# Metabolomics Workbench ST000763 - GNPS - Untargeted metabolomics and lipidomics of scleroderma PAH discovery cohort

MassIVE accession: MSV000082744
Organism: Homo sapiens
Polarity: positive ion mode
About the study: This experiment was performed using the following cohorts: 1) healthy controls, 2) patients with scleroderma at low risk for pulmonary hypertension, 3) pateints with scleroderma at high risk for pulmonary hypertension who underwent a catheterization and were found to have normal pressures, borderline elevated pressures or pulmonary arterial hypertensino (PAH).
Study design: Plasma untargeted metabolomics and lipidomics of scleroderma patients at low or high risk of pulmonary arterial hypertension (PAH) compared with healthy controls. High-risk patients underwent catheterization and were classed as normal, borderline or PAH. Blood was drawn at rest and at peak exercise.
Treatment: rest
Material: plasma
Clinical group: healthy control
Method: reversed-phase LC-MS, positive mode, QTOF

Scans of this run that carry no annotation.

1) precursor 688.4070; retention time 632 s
mass/charge    Intensity
369.351        100
503.326        12
133.094        9
503.297        6
397.226        5
161.132        4

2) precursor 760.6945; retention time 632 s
mass/charge    Intensity
184.073        100
760.694        76
88.114         44
185.074        10
88.078         7
758.122        6
758.169        6

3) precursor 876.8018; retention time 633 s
mass/charge    Intensity
577.515        100
603.529        87
876.796        60
859.771        20
575.501        19
579.522        11
605.538        11
265.251        8
579.090        6
578.904        6
578.523        6
874.000        5
579.275        5
579.454        5
339.288        4

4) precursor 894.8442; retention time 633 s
mass/charge    Intensity
894.841        100
829.655        16
859.690        12
88.113         11
877.901        6
579.523        4
573.484        2
651.531        2
551.514        2
551.496        2
877.747        1
595.566        1
59.065         1

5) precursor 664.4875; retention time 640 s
mass/charge    Intensity
369.352        100
629.534        6

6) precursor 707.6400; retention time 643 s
mass/charge    Intensity
707.643        100
59.063         19
690.708        13
672.705        9
410.385        9
369.350        9
409.390        5
184.071        5
409.372        4
630.520        3
672.490        3
610.510        3
203.185        3
648.577        2
592.588        2
370.348        2
162.136        1
630.550        1

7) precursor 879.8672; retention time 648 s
mass/charge    Intensity
580.536        100
578.521        95
606.552        93
579.533        56
577.518        54
605.549        46

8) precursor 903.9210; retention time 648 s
mass/charge    Intensity
604.536        100
603.534        52
602.521        24
606.552        20
605.549        16
601.518        10
886.797        8
630.548        7
578.520        6
886.894        4

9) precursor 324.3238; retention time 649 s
mass/charge    Intensity
223.108        100
88.118         97
181.060        77
282.184        66
307.186        63
241.156        56
139.018        34
127.090        32
223.128        32
223.142        32
198.168        30
86.098         30
84.087         23
241.135        22
197.131        20
153.078        18
139.011        17
116.145        15

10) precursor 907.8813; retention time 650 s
mass/charge    Intensity
578.520        100
608.566        98
634.583        88
607.563        60
577.518        53
606.550        38
633.581        33
605.543        27
59.063         25
604.539        12
609.567        5
610.566        4
603.536        4

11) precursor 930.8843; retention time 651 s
mass/charge    Intensity
631.564        100
629.549        62
633.581        51
601.516        43
603.533        41
605.549        36
913.819        18
607.565        16
657.580        12
575.500        6

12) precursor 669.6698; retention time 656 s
mass/charge    Intensity
370.356        100
369.352        69

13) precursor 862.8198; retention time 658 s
mass/charge    Intensity
862.815        100
589.555        64
565.555        46
563.537        37
575.503        12
591.568        10
845.794        9
577.520        8
603.531        6
561.523        6
617.585        5
645.615        3

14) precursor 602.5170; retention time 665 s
mass/charge    Intensity
602.514        100
88.113         48
555.258        2

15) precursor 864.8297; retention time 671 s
mass/charge    Intensity
591.570        100
565.555        82
577.515        29
847.809        22
593.582        14
563.535        14
563.505        7
647.630        7
605.559        6
619.611        6
549.493        5
579.530        5
619.588        5
804.694        5
806.570        4

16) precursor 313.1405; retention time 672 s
mass/charge    Intensity
149.024        100
91.056         80
313.143        47
205.085        32
269.031        8
105.031        7
239.067        5
88.112         5

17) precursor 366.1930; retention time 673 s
mass/charge    Intensity
279.093        100
88.113         48
366.198        36
201.046        14
223.101        5

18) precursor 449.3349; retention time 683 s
mass/charge    Intensity
59.063         100
366.246        6
366.204        6
265.129        5
88.113         5
102.127        5
84.083         4

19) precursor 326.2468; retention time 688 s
mass/charge    Intensity
88.112         100
326.248        66
309.228        12
225.154        10
309.275        10
265.985        8
225.072        8
89.116         8
102.126        7
265.958        7
239.155        6
238.154        6
171.110        5
154.093        5

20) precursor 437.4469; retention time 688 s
mass/charge    Intensity
88.113         100
392.290        61
149.024        28
437.446        27
377.239        22
377.193        16
150.020        14
167.034        13
150.029        13
350.332        11
350.216        11
251.145        9
419.356        9
102.126        8
354.203        8
262.147        5
253.149        5
354.195        5

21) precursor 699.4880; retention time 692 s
mass/charge    Intensity
699.488        100
601.516        25
579.534        18

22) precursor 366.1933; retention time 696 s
mass/charge    Intensity
279.094        100
88.113         50
366.198        32
201.046        11

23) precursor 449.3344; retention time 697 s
mass/charge    Intensity
449.340        100
59.063         55
102.127        4
88.114         3

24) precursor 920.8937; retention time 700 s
mass/charge    Intensity
920.892        100
647.633        96
621.617        72
577.518        15
903.875        14
619.603        9
675.664        4

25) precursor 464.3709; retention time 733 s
mass/charge    Intensity
464.373        100
74.098         69
447.118        19
343.014        12
431.083        12
88.114         7
341.018        4

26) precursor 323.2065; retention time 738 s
mass/charge    Intensity
262.981        100
323.210        82
104.992        19
240.165        17
222.127        9
240.134        7
88.113         7
219.088        6
281.196        6
98.977         5
84.082         5
281.164        5
159.033        5
180.076        5
240.203        4

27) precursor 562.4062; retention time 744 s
mass/charge    Intensity
562.400        100
88.113         19
479.266        2
413.271        2
102.127        1

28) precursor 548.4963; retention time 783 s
mass/charge    Intensity
475.414        100
419.351        93
548.503        91
149.059        42
167.070        22
107.049        19
531.477        16
163.110        7
489.251        6
205.122        4

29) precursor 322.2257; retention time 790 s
mass/charge    Intensity
239.151        100
262.982        98
104.993        20
88.113         19
197.101        17
158.049        16
84.082         14
280.166        13
158.012        10
221.092        10
238.155        9
305.246        9
280.129        9
97.992         8
261.987        8
305.273        8
221.133        7
262.154        6

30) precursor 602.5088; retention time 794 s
mass/charge    Intensity
88.113         100
525.223        8

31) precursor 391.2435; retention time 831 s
mass/charge    Intensity
149.023        100
167.034        12
279.159        7

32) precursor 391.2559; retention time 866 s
mass/charge    Intensity
149.023        100
167.034        12
279.159        7

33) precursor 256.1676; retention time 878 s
mass/charge    Intensity
239.144        100
256.166        65
163.075        56
127.086        35
154.977        26
105.034        20
214.153        20
195.954        18
113.951        14
84.082         12
85.041         11
173.127        10
133.085        8
196.000        7
197.090        6
89.062         6
155.081        6
88.112         5

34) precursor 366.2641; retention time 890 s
mass/charge    Intensity
279.093        100
88.113         72
366.266        23
201.046        10
331.251        4

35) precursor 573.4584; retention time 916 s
mass/charge    Intensity
573.465        100
59.063         19
513.182        7
453.187        2
415.266        2
556.444        2
513.265        2
384.326        1
88.114         1
490.246        1
356.280        1

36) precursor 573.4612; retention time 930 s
mass/charge    Intensity
573.465        100
59.063         19
513.243        4
453.187        3
88.112         2
253.985        1
252.983        1
383.319        1

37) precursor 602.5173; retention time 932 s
mass/charge    Intensity
602.517        100
88.113         48
525.224        4
417.258        4
537.257        2
413.262        2
585.473        2
567.452        2

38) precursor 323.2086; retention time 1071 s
mass/charge    Intensity
323.211        100
240.161        24
164.918        19
262.980        16
263.090        14
222.123        12
281.205        11
304.898        10
84.083         10
180.077        9
240.133        8
222.158        8
159.032        8
88.115         7
98.975         7
158.904        7
127.084        6
202.965        6

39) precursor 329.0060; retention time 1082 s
mass/charge    Intensity
98.985         100
329.003        97
252.997        40
174.993        38
176.988        21
251.000        19
312.197        7
162.929        6
80.975         5

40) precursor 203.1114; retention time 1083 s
mass/charge    Intensity
82.999         100
143.056        82
101.007        76
203.109        37
143.020        22
161.065        11
128.953        9
161.968        8
188.138        7
186.121        5
102.132        5

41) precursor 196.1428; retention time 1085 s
mass/charge    Intensity
196.144        100
154.977        47
113.952        45
154.098        32
112.053        26
137.064        10
154.063        7
71.939         7
179.127        6
151.938        6
151.099        5
137.025        5
137.106        5
179.089        4
69.959         4
84.086         3
102.129        3
137.044        3

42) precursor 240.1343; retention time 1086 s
mass/charge    Intensity
240.135        100
127.087        48
85.041         21
180.980        8
198.091        8
198.126        7
84.082         4
223.117        4
149.020        4
157.974        4
138.966        4
181.098        3
164.077        3
155.122        3
195.119        3
198.159        3
197.089        3
85.085         2

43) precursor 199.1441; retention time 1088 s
mass/charge    Intensity
199.145        100
157.974        33
98.975         32
157.095        24
158.015        11
180.974        10
99.011         9
115.050        9
138.969        8
116.947        8
97.993         7
98.963         6
113.983        5
87.054         5
157.130        5
72.047         4
57.938         4
181.116        4

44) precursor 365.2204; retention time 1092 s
mass/charge    Intensity
365.222        100
156.964        27
199.013        21
244.981        20
217.022        19
223.146        17
243.016        16
200.973        15
306.212        14
282.144        14
222.117        12
323.132        12
244.923        12
260.893        11
281.197        11
261.012        11
222.133        10
200.989        9

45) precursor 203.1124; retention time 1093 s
mass/charge    Intensity
82.999         100
143.055        89
101.009        64
203.113        35
143.017        18
173.107        9
143.034        9
161.965        7
128.952        7

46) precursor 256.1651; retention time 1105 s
mass/charge    Intensity
239.139        100
256.168        62
163.075        44
127.086        28
214.157        21
105.034        21
154.977        13
155.082        12
85.040         11
133.088        10
84.082         9
197.091        9
173.130        7
59.052         7
113.953        6
127.049        6
155.045        6
214.118        5

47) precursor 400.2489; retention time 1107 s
mass/charge    Intensity
88.113         100
400.249        56
339.970        31
338.972        16
271.155        10
383.279        9
256.963        7
257.963        4
337.976        4
355.910        4

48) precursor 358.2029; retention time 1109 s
mass/charge    Intensity
341.092        100
256.964        36
358.200        11
152.061        4

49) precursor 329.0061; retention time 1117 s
mass/charge    Intensity
98.985         100
329.007        94
252.996        48
174.992        40
251.000        22
176.989        21
312.170        6
270.141        6
80.974         6
312.192        5
284.869        5
162.929        5
